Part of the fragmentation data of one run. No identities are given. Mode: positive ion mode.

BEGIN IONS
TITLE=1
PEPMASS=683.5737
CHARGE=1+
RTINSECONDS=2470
71.0621 42
83.1000 27
97.0301 22
111.0360 44
183.9880 25
225.2241 59
228.9810 28
257.2710 23
285.2130 27
303.0880 56
325.3741 52
354.2420 27
410.2090 22
465.3450 25
509.8680 28
559.1691 22
564.5341 100
593.3760 28
623.3550 28
630.6280 28
648.6150 25
652.8240 29
END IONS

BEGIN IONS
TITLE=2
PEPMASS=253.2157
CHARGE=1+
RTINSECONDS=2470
54.9540 15
58.9501 13
66.9620 14
69.0020 34
81.0751 35
83.0950 20
85.0660 20
95.1221 42
96.9781 24
98.9240 100
105.1310 16
107.0191 19
109.1150 29
121.0100 12
122.9250 17
141.0010 69
179.0710 39
197.2141 64
211.1301 19
224.9671 13
229.0611 33
235.0100 18
END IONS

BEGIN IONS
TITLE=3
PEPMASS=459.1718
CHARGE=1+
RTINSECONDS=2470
56.9630 21
72.9640 33
83.1190 18
91.1180 32
149.0460 60
149.9290 29
158.9890 92
166.9720 58
221.0270 52
222.0990 44
224.9820 61
225.9931 60
239.0530 84
239.7690 29
240.2170 42
281.9900 23
295.9850 28
298.9340 31
299.3170 19
299.9030 52
370.1140 30
383.2820 100
END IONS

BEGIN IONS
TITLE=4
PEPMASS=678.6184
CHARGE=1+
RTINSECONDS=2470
184.1481 4
209.1950 4
311.3110 4
327.2131 5
383.3391 10
403.7110 6
439.3781 4
472.8940 4
493.2900 6
495.3460 56
512.2920 4
515.0181 7
551.3641 100
551.8621 6
556.8580 5
557.3280 4
607.4141 87
607.8210 5
645.6880 4
662.4970 22
663.4240 23
663.8250 5
END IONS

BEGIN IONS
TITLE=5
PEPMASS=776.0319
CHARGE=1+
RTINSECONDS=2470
315.3621 11
316.3321 11
356.7450 15
384.8311 42
399.8130 19
426.8370 50
441.7420 30
468.8700 59
483.8911 30
484.8160 10
510.9630 100
514.8770 61
515.9280 9
526.9321 15
542.8591 50
552.9531 13
564.9310 12
578.9141 50
591.9510 23
605.9581 37
610.8710 9
715.9940 58
END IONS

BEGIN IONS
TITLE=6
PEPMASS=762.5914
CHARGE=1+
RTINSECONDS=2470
86.0140 4
184.0551 100
185.1110 23
186.0880 11
END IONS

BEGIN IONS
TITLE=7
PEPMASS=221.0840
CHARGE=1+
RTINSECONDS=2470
57.0430 7
68.9110 3
73.0571 18
74.9890 7
91.0571 15
93.0331 8
95.0381 3
107.0311 4
109.0161 4
111.0740 3
121.0390 7
123.0781 3
135.1660 3
139.0960 4
144.9940 3
148.9861 100
162.9650 3
167.0960 3
177.0511 7
181.1100 3
205.2380 3
209.0190 9
END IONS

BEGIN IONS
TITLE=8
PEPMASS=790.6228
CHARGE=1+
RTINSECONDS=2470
86.0640 5
124.9971 2
184.1420 100
185.0650 19
185.9900 13
731.4380 4
END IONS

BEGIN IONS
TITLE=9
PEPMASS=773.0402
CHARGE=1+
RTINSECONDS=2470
167.0261 24
184.1250 73
221.0361 82
225.0710 64
239.0900 69
240.1690 42
295.0970 30
296.1580 43
299.1440 60
368.9271 25
381.8150 47
423.7020 45
424.0430 23
465.7960 49
507.9271 100
511.6601 24
511.9720 22
534.9120 23
539.8960 60
575.9811 31
649.5360 24
713.0760 51
END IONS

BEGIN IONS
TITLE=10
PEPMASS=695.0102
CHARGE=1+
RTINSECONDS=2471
72.9620 8
149.1040 24
167.0011 31
221.0880 67
224.9991 93
227.0300 9
239.0690 100
281.2151 12
295.1031 82
299.0100 66
312.6880 5
313.0750 16
355.0230 7
369.1530 54
386.8820 8
471.6620 9
486.8690 8
513.9150 13
528.7050 8
554.9620 8
555.9180 29
587.9190 6
END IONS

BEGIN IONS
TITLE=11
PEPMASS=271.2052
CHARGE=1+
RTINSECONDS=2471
57.0060 29
69.0170 15
71.0050 18
81.0861 16
83.0720 14
95.0980 18
97.1230 18
106.9991 9
109.1170 19
123.1100 18
130.1001 26
135.1701 8
142.0240 58
147.0650 20
173.0761 11
187.0331 9
189.0930 10
197.0460 10
211.1880 14
229.0630 18
253.0131 12
271.2080 100
END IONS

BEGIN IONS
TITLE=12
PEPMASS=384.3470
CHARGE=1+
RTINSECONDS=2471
56.9371 11
58.9021 20
71.0111 7
80.9750 8
82.9590 6
85.0850 4
102.1230 8
109.1200 4
117.0320 5
121.0030 5
123.1630 15
184.0910 5
197.2131 4
202.1740 9
284.1950 6
303.2230 5
321.2150 6
328.0811 12
338.3640 19
356.7610 100
357.4001 5
367.2381 7
END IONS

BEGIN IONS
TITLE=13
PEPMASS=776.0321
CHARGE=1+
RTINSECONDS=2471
358.8690 17
386.8400 46
401.7030 14
427.8260 19
428.7700 35
443.8811 22
469.7931 17
470.9020 66
485.8130 28
511.8290 22
512.9250 100
515.7720 22
516.8090 54
517.8270 14
528.8521 29
539.8620 14
544.9220 75
566.9160 17
580.9880 67
593.9810 21
607.9570 38
717.9490 47
END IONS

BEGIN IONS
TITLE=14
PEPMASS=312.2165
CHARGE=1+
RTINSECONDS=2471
57.0401 100
69.0160 14
73.0420 15
91.0960 27
97.0670 15
107.0931 14
121.1210 18
123.0270 13
147.1670 22
148.9850 19
165.0910 34
221.0611 49
222.0081 58
225.0260 42
225.9601 29
231.1240 25
238.9730 39
240.0260 96
249.1370 68
267.1790 33
277.1200 33
295.2030 15
END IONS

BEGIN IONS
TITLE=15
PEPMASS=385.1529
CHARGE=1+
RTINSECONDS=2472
72.9900 20
90.9590 22
148.9720 24
151.0100 12
161.8270 14
167.1310 22
221.1731 12
222.0591 13
223.0871 29
225.0370 78
226.1021 26
227.0130 100
239.0910 23
240.0760 18
241.1000 35
245.8951 38
263.9791 11
298.0061 17
299.3120 19
301.0940 21
326.9600 12
359.1271 19
END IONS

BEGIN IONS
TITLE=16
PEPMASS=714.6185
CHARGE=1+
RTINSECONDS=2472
146.9920 54
357.6920 40
384.6720 39
385.0540 30
385.6640 92
395.3361 36
399.7650 34
400.7240 46
427.8540 94
441.8540 29
442.9320 33
469.8151 98
484.7310 47
511.9320 100
515.7991 65
522.6981 42
537.9170 52
543.9011 44
565.0340 31
579.9830 81
606.8630 35
607.2640 51
END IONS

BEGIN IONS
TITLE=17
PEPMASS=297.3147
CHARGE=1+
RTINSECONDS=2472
54.9260 42
56.9660 31
68.9891 14
71.0451 15
73.0490 19
81.0121 33
83.0800 18
85.0650 17
91.0040 17
93.0760 10
95.0640 9
97.0541 9
109.1020 9
121.0210 16
123.0690 10
139.1320 10
225.1261 23
227.0311 100
229.0160 13
279.1241 9
281.0520 13
282.9401 10
END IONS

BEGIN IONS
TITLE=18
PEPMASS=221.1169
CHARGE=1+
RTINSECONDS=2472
57.0390 8
73.0711 100
74.0070 56
74.9350 4
87.0521 8
91.0350 97
92.0270 50
94.9070 4
96.0390 5
106.0050 3
137.0500 7
138.1470 7
147.0790 3
152.0610 5
162.0530 8
163.0491 4
164.9841 3
166.0920 8
180.1531 8
193.9701 8
204.1570 4
208.1781 3
END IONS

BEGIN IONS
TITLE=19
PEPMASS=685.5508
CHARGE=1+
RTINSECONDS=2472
73.0070 8
85.0431 5
94.9830 4
109.0040 7
184.2310 9
202.1891 5
225.1170 15
239.1010 6
284.8450 5
342.0091 6
354.9661 25
356.0470 19
358.9590 8
360.0421 27
429.0921 8
429.9540 12
494.7601 4
538.6720 6
570.5390 100
571.0580 13
571.4241 5
667.3411 11
END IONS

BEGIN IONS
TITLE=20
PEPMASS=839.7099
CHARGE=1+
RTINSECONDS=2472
85.0470 24
95.0820 40
133.0010 22
148.9011 26
184.0740 100
247.0941 27
252.3110 21
382.8210 29
526.6390 23
558.4520 21
560.6400 26
563.5571 55
583.8901 23
584.7630 27
585.2640 26
585.9581 40
586.4210 28
587.5220 63
636.5890 24
658.5410 22
677.2820 34
795.6430 43
END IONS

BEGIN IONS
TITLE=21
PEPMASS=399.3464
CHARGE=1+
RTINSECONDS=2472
56.9450 52
85.1150 20
87.9970 80
102.0931 22
110.9780 44
123.0150 25
129.0221 29
147.0430 25
148.9630 17
165.1440 25
199.0650 33
221.0280 40
231.1990 16
239.0711 39
249.1350 94
267.1490 73
277.2330 64
295.2530 33
356.7970 100
358.2621 31
358.8430 72
365.3720 16
END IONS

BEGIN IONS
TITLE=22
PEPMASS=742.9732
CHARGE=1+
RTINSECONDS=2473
184.0080 14
383.7640 12
398.6990 7
410.8040 9
411.8370 31
424.9720 6
425.6860 11
426.7500 20
453.8310 42
468.7710 30
482.8761 11
495.8250 43
496.2000 9
509.9690 10
510.7900 29
511.1180 23
524.9741 17
537.8940 100
538.5450 9
577.8750 14
619.0941 7
619.8491 84
END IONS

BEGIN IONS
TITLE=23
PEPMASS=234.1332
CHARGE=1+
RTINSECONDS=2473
56.9160 6
67.0430 5
71.0701 10
85.0341 4
89.1080 13
99.0630 8
101.0560 14
110.9610 50
121.1091 4
121.9761 4
123.1540 4
129.0211 15
131.1101 4
155.0800 67
173.0360 85
177.8810 10
192.1060 7
198.9510 8
204.0220 6
206.0550 8
216.2230 15
217.0760 100
END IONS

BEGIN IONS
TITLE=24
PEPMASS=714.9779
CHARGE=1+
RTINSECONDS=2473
355.7180 39
369.3640 16
382.8850 21
383.8191 81
396.8081 9
397.6841 11
398.6710 31
399.9120 16
425.9710 46
440.8181 38
467.8710 79
482.8030 29
494.8920 9
509.9740 100
513.8420 51
520.8160 12
541.9110 40
562.7971 13
563.8730 26
577.9410 76
590.8910 28
605.0081 51
END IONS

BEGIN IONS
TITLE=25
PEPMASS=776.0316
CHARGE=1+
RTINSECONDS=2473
358.8640 19
387.4680 24
401.9120 20
428.7260 30
429.8721 40
470.7331 36
471.9191 43
512.7781 46
513.9700 100
516.6880 25
517.8820 66
527.8560 18
529.8880 33
544.9840 37
545.8831 28
555.9180 33
567.1360 23
567.9310 27
581.8701 47
594.8040 27
608.9570 53
719.0690 78
END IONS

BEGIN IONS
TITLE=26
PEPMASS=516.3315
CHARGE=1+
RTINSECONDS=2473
57.0180 4
81.1041 6
85.1020 7
88.0511 7
95.0010 4
102.0680 100
119.1560 28
127.1130 6
135.1181 4
207.2181 3
285.3040 4
294.1721 4
327.1940 12
355.2061 30
404.3250 5
415.1790 10
432.2131 3
453.1990 4
458.1810 4
480.2501 3
498.3440 6
499.4491 4
END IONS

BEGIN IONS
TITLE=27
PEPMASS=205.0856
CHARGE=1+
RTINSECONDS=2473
54.9840 40
56.9060 17
68.9541 25
81.0981 18
94.0371 17
101.0300 23
114.9240 40
119.0710 25
119.9910 26
121.9100 44
131.1611 19
136.1741 53
146.1380 25
148.9270 50
149.8651 58
159.9050 21
161.1021 24
164.2010 23
164.9100 43
177.9740 100
188.0211 79
191.2140 39
END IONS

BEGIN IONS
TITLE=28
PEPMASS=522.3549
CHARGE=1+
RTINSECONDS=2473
57.0100 2
67.0260 3
70.9371 3
85.9811 3
95.0580 7
102.0950 6
104.0920 69
109.1130 6
123.1170 6
176.9671 2
183.0451 4
183.9971 100
191.2330 2
298.8180 2
299.9750 5
301.0180 3
314.2201 2
359.1720 3
418.6970 5
462.2990 3
487.0050 3
504.3730 21
END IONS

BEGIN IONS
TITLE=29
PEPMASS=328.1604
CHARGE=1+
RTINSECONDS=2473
56.9500 11
68.9041 4
71.0080 7
72.9601 8
84.9570 5
88.9250 4
91.0021 4
98.9960 20
111.0881 4
137.0561 5
154.0350 7
164.0700 4
215.8950 4
221.1490 96
221.7720 4
224.9811 52
226.8860 4
233.9900 11
238.1750 12
238.9601 100
242.9401 4
251.9511 4
END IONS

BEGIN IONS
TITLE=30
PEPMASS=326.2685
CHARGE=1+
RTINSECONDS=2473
56.9860 20
58.9651 60
62.0030 6
69.0940 6
71.0371 14
83.0690 5
85.0081 20
88.0731 23
88.8860 7
94.9180 8
106.9670 6
117.0380 20
121.0710 25
147.1770 6
165.1210 9
174.9081 6
183.2250 20
207.0631 6
242.0260 100
284.0110 11
308.3541 7
309.2521 8
END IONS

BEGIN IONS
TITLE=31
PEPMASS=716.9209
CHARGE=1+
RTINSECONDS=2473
357.9831 24
384.7411 42
385.7971 93
399.7020 24
400.7240 31
426.7981 33
427.7770 100
441.7260 23
442.8130 31
468.9720 23
469.7851 77
484.8640 38
510.9230 27
511.9140 98
515.8240 57
522.8500 18
543.9860 53
565.9620 22
579.7500 41
580.0580 44
592.8550 31
607.0931 65
END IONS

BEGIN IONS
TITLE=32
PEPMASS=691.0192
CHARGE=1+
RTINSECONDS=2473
135.1580 18
146.9780 19
151.0270 17
161.2111 24
175.1061 23
369.2541 74
380.9021 18
396.9030 18
422.7581 25
423.0940 17
441.0221 16
464.7110 23
465.1790 23
468.7400 18
496.8260 19
506.9280 23
508.0760 31
521.7740 21
549.0070 100
553.9191 24
580.9430 42
673.5630 23
END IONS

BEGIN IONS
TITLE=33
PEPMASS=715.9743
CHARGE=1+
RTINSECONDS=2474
356.7331 38
384.8000 83
398.7970 11
399.6900 33
400.8061 14
426.7931 99
441.7591 50
468.8630 90
472.7760 11
483.8710 35
510.9081 100
514.8430 45
515.9370 12
521.9921 15
526.9360 11
536.9540 11
542.9280 43
563.9971 11
564.9241 16
578.9681 60
591.9750 31
606.0610 37
END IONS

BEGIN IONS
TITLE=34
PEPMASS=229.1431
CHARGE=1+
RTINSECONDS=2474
54.9081 75
56.9270 28
67.0110 14
69.0470 100
71.0370 16
83.0521 40
85.0091 13
88.0610 43
89.1030 14
95.0781 30
97.0080 16
104.9451 22
108.1060 51
111.0081 14
114.1000 49
115.1380 39
123.1320 13
140.9721 14
150.9280 37
159.0180 14
173.0971 16
211.0841 16
END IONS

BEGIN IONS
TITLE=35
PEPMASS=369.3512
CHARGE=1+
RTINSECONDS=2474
54.9991 5
56.9810 18
71.0370 22
73.0100 32
83.0230 5
91.0181 31
101.0841 50
111.0741 81
129.0331 100
147.0580 46
148.9841 11
151.0510 5
166.9940 9
169.2050 3
268.8921 10
282.9771 3
284.9590 50
298.9991 7
300.8700 6
301.2200 4
355.0620 22
357.7450 25
END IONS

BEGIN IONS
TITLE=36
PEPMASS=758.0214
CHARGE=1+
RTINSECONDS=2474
73.0070 4
149.0060 7
167.0361 5
184.0591 100
221.0541 5
224.9610 4
239.2080 4
281.0300 6
298.9890 44
341.0780 5
355.0470 10
356.6850 4
358.9600 11
359.2851 7
384.8210 8
414.9820 10
415.3711 5
426.6560 6
429.0840 6
468.7950 6
502.9640 5
552.9250 8
END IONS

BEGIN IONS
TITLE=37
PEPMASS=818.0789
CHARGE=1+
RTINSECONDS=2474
184.0070 100
184.9770 29
285.0910 18
328.3161 11
356.6720 16
400.8291 11
423.7991 15
426.9290 16
441.7301 20
468.7450 18
509.7521 11
510.8750 36
525.2770 14
525.7770 27
526.2950 12
553.0170 82
557.5571 29
558.3540 46
558.7081 27
576.8550 11
585.1260 13
599.6710 13
END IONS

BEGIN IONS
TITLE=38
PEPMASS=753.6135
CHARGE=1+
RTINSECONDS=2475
86.1220 4
184.1631 100
185.0460 28
186.0150 13
570.5770 7
END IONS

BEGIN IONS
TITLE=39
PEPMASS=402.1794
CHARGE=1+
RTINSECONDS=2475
73.0120 18
91.0090 14
99.0650 75
129.0681 17
149.0611 32
150.1060 15
166.9510 21
168.0630 21
171.0461 34
185.0950 16
221.1580 36
222.0701 48
225.0310 84
226.0530 100
227.9790 14
239.0741 53
240.0410 79
295.2040 25
296.0450 92
299.0360 11
299.9991 37
314.0000 15
END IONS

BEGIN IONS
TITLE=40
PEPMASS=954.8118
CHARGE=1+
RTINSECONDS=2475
83.0961 6
95.0460 3
100.0760 50
117.1420 3
161.0251 4
264.3221 11
344.8231 3
355.2461 4
360.9380 4
432.1310 4
604.6510 4
605.5210 4
606.1581 3
672.5311 6
681.4070 7
684.9460 6
696.2090 3
866.7950 3
876.6850 3
933.5551 4
936.8080 3
954.8051 100
END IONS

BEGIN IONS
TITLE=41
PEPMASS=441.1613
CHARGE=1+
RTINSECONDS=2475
56.9290 4
68.9480 3
71.0830 5
82.9720 3
99.0281 100
102.0540 2
109.0630 4
110.9661 3
121.0451 3
127.0980 4
135.1670 2
152.9710 6
159.0270 10
181.0870 5
265.1970 5
352.0940 43
356.4210 15
357.0161 12
370.9590 3
381.3281 8
385.2560 4
406.3050 2
END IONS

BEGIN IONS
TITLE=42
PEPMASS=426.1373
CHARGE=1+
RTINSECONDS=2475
71.0171 5
81.0070 2
83.0190 4
83.9810 3
88.0480 4
101.0570 18
110.9870 2
154.9700 3
202.8980 3
228.9920 25
270.8690 10
271.2150 4
282.1201 4
355.0620 6
355.6950 100
356.2690 10
357.6500 3
369.7201 5
383.6610 20
384.2500 7
397.7080 4
409.1241 3
END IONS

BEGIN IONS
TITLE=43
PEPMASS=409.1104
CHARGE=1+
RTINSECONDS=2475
56.8950 31
70.9430 30
89.0611 16
94.9760 18
97.0931 19
101.0490 15
120.9330 13
123.0220 23
135.1650 11
167.0540 13
197.1161 13
229.0360 100
239.1200 18
270.8700 48
271.1960 20
291.0701 15
315.3170 12
335.4030 17
352.7160 15
354.8080 11
382.7371 14
391.2870 43
END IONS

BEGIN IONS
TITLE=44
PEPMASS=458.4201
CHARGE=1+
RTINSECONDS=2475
57.0500 8
71.0330 10
74.0011 9
88.0250 20
102.1110 8
109.1011 26
121.0060 15
123.0821 5
127.1340 100
152.9630 31
165.2020 11
180.9841 47
185.1421 18
198.8490 5
199.2120 26
203.0121 64
308.2921 60
315.1511 7
356.7581 10
385.2430 8
402.4741 7
441.4370 11
END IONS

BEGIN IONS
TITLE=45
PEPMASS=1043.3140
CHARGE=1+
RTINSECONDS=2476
357.2521 9
383.7841 21
384.7350 52
385.1470 6
394.8381 6
399.6821 6
400.6880 21
426.8521 44
468.8651 53
483.6660 9
484.0790 7
509.6890 9
510.9090 47
511.3980 8
520.7700 7
521.9651 6
525.8450 28
526.1780 25
552.0080 24
552.9741 100
585.0710 24
698.9110 26
END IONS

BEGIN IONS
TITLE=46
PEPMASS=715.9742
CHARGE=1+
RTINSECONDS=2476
357.8680 28
384.7361 34
385.7480 48
426.7620 49
427.3310 24
427.9680 34
441.7170 21
442.8120 40
467.9071 22
468.8370 27
469.7670 58
511.1000 20
511.9740 100
514.7800 18
515.8491 39
537.8240 19
543.9330 43
564.8770 28
565.8820 18
579.9570 54
592.9890 31
606.9711 44
END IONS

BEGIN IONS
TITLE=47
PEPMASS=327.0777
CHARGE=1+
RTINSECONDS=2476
56.9280 7
71.0461 3
72.9800 13
86.0300 2
88.0680 3
90.9811 7
95.0311 3
111.0740 3
153.0081 3
154.0421 7
221.1091 87
224.9561 43
227.0640 6
228.2330 5
234.0550 7
239.0990 100
240.2510 6
251.0181 3
252.0570 7
268.2861 3
310.3140 3
311.2831 3
END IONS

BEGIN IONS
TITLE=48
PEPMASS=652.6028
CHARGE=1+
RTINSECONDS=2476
80.9911 5
95.0530 8
97.1360 5
135.0630 8
147.0681 10
161.0800 11
243.1740 8
356.7720 7
369.3460 100
384.7670 19
399.9220 5
400.8620 8
426.8110 20
441.8640 7
468.7161 12
469.0561 11
483.4530 5
510.9370 35
525.9091 22
553.0390 59
584.9910 17
634.7141 6
END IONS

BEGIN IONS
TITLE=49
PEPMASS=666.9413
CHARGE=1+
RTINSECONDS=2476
136.1670 12
147.0210 16
203.1060 22
259.2261 13
369.4271 100
370.3511 61
413.6730 12
416.6500 21
417.0990 19
432.5050 11
440.8591 15
457.8900 16
458.8810 61
473.0500 15
473.8241 50
474.3010 13
482.7761 13
500.8300 73
515.8970 64
542.7740 57
543.1591 23
624.7961 41
END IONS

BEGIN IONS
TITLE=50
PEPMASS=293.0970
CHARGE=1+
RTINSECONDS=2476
56.9540 12
58.9180 10
68.9760 6
83.0520 5
85.0630 5
95.0841 7
101.0650 74
109.1390 5
111.0280 4
121.0790 4
123.0210 100
125.0491 4
135.0980 8
149.0480 26
176.9610 8
180.9691 6
197.0670 17
233.1521 4
237.0430 6
247.1280 4
257.1210 4
275.1280 9
END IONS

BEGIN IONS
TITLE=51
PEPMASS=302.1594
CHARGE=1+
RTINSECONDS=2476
56.9181 10
67.0140 3
71.0680 3
79.0260 2
81.0960 6
85.0480 6
93.0390 5
99.1151 100
102.1021 8
105.0191 3
107.1420 4
109.0091 4
113.0510 2
132.9521 3
141.0521 10
161.9990 2
163.0490 7
189.1390 2
201.9650 3
213.0550 20
END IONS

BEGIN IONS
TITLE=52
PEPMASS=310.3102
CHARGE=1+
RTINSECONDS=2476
56.9530 37
58.9561 87
59.9240 26
68.9971 21
71.0740 14
81.0550 21
83.0670 16
95.0310 16
97.1021 39
100.0740 11
100.9881 100
107.0250 12
109.0730 17
110.8660 11
114.1040 16
121.0191 10
123.0920 28
135.0900 24
148.9631 13
265.1240 20
275.1891 23
293.1750 30
END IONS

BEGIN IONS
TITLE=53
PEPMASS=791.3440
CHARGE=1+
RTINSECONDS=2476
85.0940 2
86.0360 6
121.0650 6
184.0280 100
184.9921 2
314.3551 17
315.3021 28
521.3810 3
575.5721 3
651.5080 5
733.5740 3
775.4080 13
776.1160 2
END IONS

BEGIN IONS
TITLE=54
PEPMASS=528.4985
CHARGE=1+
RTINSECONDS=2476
86.1130 5
103.1090 10
104.0480 65
184.0650 100
403.7361 3
511.4271 17
511.7890 3
END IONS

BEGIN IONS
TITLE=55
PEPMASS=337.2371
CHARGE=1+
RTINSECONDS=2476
55.0660 12
56.9771 58
58.9340 13
66.9990 16
69.0760 16
81.0711 18
83.0160 14
87.1180 21
95.0570 44
109.0421 22
111.0011 18
137.0770 11
161.0260 16
175.0610 19
202.2030 13
202.8620 12
217.1750 19
221.0710 100
231.1830 25
249.1610 87
277.0061 26
277.3460 35
END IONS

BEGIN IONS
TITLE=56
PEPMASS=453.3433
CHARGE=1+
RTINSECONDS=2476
56.9640 7
67.0420 5
81.0670 8
83.1030 5
85.0121 5
99.9620 7
123.1310 5
133.1220 9
209.1771 15
210.0730 37
227.7580 4
228.2040 10
257.2410 4
326.2640 6
336.1940 19
343.1981 6
368.8181 7
394.9521 6
399.2971 5
411.0481 7
434.8980 4
435.3800 100
END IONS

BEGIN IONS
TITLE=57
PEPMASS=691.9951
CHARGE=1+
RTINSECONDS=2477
80.9800 7
83.0440 5
95.0500 8
109.1111 11
111.0881 5
123.0760 5
135.1420 17
146.9810 18
148.0251 6
149.0900 5
161.0750 18
162.1350 7
175.1570 11
215.0381 5
243.0721 7
257.2670 5
287.1650 5
369.3300 79
369.8770 8
370.3770 100
507.8641 8
549.9120 8
END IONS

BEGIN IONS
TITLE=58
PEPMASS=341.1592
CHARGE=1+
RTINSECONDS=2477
57.0090 17
69.0030 3
71.0100 6
72.9891 97
75.0150 3
81.0120 11
83.0191 5
91.0520 89
93.0451 3
95.0720 5
97.0811 3
99.0070 100
109.0420 4
111.0561 3
123.1441 5
173.1550 3
212.9630 3
281.0620 4
285.1330 3
299.0721 6
323.1260 3
324.9460 32
END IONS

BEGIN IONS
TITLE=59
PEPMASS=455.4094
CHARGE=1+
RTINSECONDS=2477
56.9960 13
68.9590 10
71.0290 19
81.0601 7
88.8860 6
111.1280 8
125.1301 6
148.9810 14
158.9161 6
167.2161 13
184.1781 12
185.1500 10
210.0720 6
231.1660 100
355.4150 12
355.8781 13
357.8860 21
372.3000 12
385.9431 15
399.2561 7
413.4841 8
437.2751 14
END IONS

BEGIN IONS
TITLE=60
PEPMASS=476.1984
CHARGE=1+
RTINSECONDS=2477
141.9970 100
149.0610 29
149.9301 21
167.0110 28
202.1390 38
221.9681 18
223.0421 29
224.0990 18
225.0700 22
226.8030 23
228.0690 19
240.9631 32
297.0830 38
298.2650 34
299.0020 24
301.0010 36
301.9480 23
356.1250 21
371.1501 21
371.8760 36
372.2700 29
412.4311 25
END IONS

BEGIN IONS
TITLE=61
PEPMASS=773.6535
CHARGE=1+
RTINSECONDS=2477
86.0840 5
184.0840 100
185.1010 7
268.9341 3
354.9960 2
382.9680 3
397.7001 4
424.6820 6
425.0421 3
439.8340 3
466.8940 6
508.8030 17
512.8800 5
513.2760 4
523.9510 3
524.8641 3
540.8340 8
576.8920 8
589.9351 3
604.0070 6
649.5480 7
713.9020 14
END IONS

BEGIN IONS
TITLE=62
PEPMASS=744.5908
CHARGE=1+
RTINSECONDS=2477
95.1340 3
184.0621 100
184.9690 9
386.7290 2
387.0460 2
412.7910 3
414.7060 6
456.5061 3
471.7260 3
498.9190 9
502.8030 3
513.8550 14
516.8060 4
528.2070 4
540.7341 5
541.0660 7
543.4520 3
604.5350 13
621.4840 11
621.8580 3
622.8630 12
623.6030 3
END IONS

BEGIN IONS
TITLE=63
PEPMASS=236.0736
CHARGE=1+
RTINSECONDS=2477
55.8990 11
56.9520 27
58.0820 12
59.0150 5
71.0311 3
74.0891 4
77.0001 6
95.0160 34
102.1260 8
104.0600 8
105.0170 10
108.9420 4
110.0681 5
112.0650 2
133.0581 7
134.9390 4
140.9480 45
158.9900 3
179.0100 5
180.0101 28
219.1170 100
221.0721 2
END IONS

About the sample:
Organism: Homo sapiens
Mass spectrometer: Orbitrap Eclipse
Material: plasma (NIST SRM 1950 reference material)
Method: MS/MS in quadrupole linear ion trap
Data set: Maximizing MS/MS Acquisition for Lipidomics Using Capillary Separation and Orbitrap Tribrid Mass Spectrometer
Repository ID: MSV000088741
